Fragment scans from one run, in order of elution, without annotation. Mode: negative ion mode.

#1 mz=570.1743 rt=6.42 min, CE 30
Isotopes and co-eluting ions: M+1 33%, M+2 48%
m/z        Abundance
---------------------
116.9285   8
134.8945   32
224.0686   15
283.2637   61
284.2667   100
285.2696   18
434.2718   49
509.3431   49
510.3435   10
524.1713   8

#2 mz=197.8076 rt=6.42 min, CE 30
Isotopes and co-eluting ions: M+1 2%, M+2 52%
m/z        Abundance
---------------------
160.8418   23
162.8387   61
197.8075   100

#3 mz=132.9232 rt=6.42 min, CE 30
m/z        Abundance
---------------------
100.9334   22
115.9204   100
132.9230   41

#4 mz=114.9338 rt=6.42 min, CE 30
m/z        Abundance
---------------------
97.9312    2
99.9256    14
114.9338   100

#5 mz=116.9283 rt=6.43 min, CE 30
m/z        Abundance
---------------------
99.9256    2
116.9284   100

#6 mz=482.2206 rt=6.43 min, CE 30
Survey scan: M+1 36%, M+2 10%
m/z        Abundance
---------------------
100.9334   34
116.9283   100
155.9753   5
156.9221   3
156.9594   6
284.2664   3
420.2209   31
482.2190   8

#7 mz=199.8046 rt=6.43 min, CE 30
m/z        Abundance
---------------------
99.9255    3
162.8387   45
164.8357   40
199.8044   100

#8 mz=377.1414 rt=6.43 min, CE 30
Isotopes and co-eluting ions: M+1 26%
m/z        Abundance
---------------------
84.9385    8
88.0402    100
89.0436    5
99.9256    23
100.9334   17
116.9283   34
315.1411   7
341.1200   7
359.1300   8
377.1418   39

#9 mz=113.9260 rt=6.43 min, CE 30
m/z        Abundance
---------------------
44.9981    1
46.0015    1
97.9312    3
113.9260   100

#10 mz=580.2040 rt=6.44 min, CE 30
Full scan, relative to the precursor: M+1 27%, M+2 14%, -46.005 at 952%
m/z        Abundance
---------------------
100.9335   51
116.9285   44
152.9957   86
276.1602   95
281.2482   65
297.2432   89
324.2896   100
336.2912   85
362.1680   48
388.7307   45

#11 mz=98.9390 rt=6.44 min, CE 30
m/z        Abundance
---------------------
97.9310    1
98.9389    100

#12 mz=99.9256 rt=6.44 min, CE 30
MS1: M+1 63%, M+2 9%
m/z        Abundance
---------------------
83.9308    2
99.9256    100

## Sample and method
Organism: Mus musculus
MS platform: Thermo Orbitrap Exploris 120
Preparation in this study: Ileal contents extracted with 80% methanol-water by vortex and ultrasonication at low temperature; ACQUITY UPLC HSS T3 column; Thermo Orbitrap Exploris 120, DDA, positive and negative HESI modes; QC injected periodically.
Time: 8 weeks
Strain: C57BL/6J
Treatment: saline control (gavage)
Material: ileal contents
Dose: 0 mg/kg
Extract: 80% methanol-water
Dataset: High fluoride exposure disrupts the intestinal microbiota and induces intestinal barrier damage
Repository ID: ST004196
